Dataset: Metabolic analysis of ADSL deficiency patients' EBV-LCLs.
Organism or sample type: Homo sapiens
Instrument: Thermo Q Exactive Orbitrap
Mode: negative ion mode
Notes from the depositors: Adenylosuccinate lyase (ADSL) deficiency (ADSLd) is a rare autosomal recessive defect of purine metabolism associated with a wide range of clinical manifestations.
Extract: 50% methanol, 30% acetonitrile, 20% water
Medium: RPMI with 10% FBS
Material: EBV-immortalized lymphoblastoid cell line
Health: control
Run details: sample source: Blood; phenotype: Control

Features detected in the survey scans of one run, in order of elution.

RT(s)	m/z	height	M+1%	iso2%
1086	515.851	1.3e5	-	-
1086	100.998	1.1e5	-	-
1086	601.805	1.0e5	-	-
1086	142.983	8.3e4	-	-
1086	158.989	7.4e4	-	-
1086	396.861	7.4e4	-	-
1086	630.833	7.3e4	-	-
1086	381.880	7.1e4	-	-
1086	199.955	6.5e4	-	-
1088	168.973	8.0e5	-	-
1088	389.878	6.1e5	-	-
1088	100.989	4.7e5	-	-
1088	116.929	4.4e5	-	-
1088	665.780	4.2e5	-	-
1088	453.851	4.1e5	-	-
1088	147.963	3.2e5	-	-
1088	397.861	3.1e5	-	-
1088	295.406	2.4e5	-	-
1088	100.990	2.0e5	-	-
1088	325.904	1.8e5	-	-
1088	180.926	1.7e5	-	-
1088	420.878	1.7e5	-	-
1088	537.833	1.6e5	-	-
1088	673.765	1.4e5	-	-
1088	436.846	1.4e5	-	-
1088	758.754	1.3e5	-	-
1088	85.986	1.3e5	-	-
1088	372.893	6.3e4	-	-
1089	250.940	7.1e5	-	-
1089	590.816	5.1e5	-	-
1089	162.966	3.4e5	-	-
1089	356.375	1.5e5	-	-
1089	524.869	1.4e5	-	-
1089	122.963	1.4e5	-	-
1089	409.357	1.3e5	-	-
1089	180.971	8.9e4	-	-
1090	375.870	7.8e5	-	-
1090	840.700	4.0e5	-	-
1090	224.916	3.5e5	-	-
1090	145.979	3.3e5	-	-
1090	158.944	3.2e5	-	-
1090	162.982	2.3e5	-	-
1090	184.959	2.0e5	-	-
1090	606.788	1.5e5	-	-
1090	228.969	1.2e5	-	-
1090	340.910	1.2e5	-	-
1090	357.908	7.1e4	-	-
1091	562.799	6.6e5	-	-
1091	734.737	2.9e5	-	-
1091	264.908	2.6e5	-	-
1091	124.983	2.0e5	-	-
1091	266.929	1.8e5	-	-
1091	370.873	1.8e5	-	-
1091	668.763	1.7e5	-	-
1091	620.784	1.6e5	-	-
1091	584.807	1.5e5	-	-
1091	567.802	1.1e5	-	-
1091	162.972	9.9e4	-	-
1093	500.826	8.0e5	-	-
1093	478.843	2.0e5	-	-
1093	302.891	1.3e5	-	-
1093	461.838	1.2e5	-	-
1093	524.807	1.2e5	-	-
1093	376.868	1.1e5	-	-
1093	269.901	9.9e4	-	-
1094	394.861	5.4e5	-	-
1094	328.889	4.6e5	-	-
1094	456.860	3.6e5	-	-
1094	363.860	3.4e5	-	-
1094	516.799	3.0e5	-	-
1094	272.901	2.3e5	-	-
1094	383.857	1.9e5	-	-
1094	378.865	1.3e5	-	-
1094	450.818	9.6e4	-	-
1094	359.871	9.4e4	-	-
1094	622.763	7.0e4	-	-
1095	372.878	6.4e5	-	-
1095	538.781	4.5e5	-	-
1095	73.030	4.1e5	-	-
1095	284.899	3.4e5	-	-
1095	206.929	3.1e5	-	-
1095	644.745	2.6e5	-	-
1095	578.773	2.5e5	-	-
1095	424.829	2.0e5	-	-
1095	312.894	1.3e5	-	-
1095	750.709	1.3e5	-	-
1095	290.894	1.2e5	-	-
1095	240.890	1.1e5	-	-
1095	856.675	8.9e4	-	-
1095	232.925	7.2e4	-	-
1095	218.927	7.0e4	-	-
1096	138.020	7.8e5	-	-
1096	222.924	7.3e5	-	-
1096	472.809	3.7e5	-	-
1096	368.842	2.2e5	-	-
1096	434.814	2.0e5	-	-
1096	278.882	1.7e5	-	-
1096	371.847	1.1e5	-	-
1096	344.853	9.9e4	-	-
1096	350.896	9.8e4	-	-
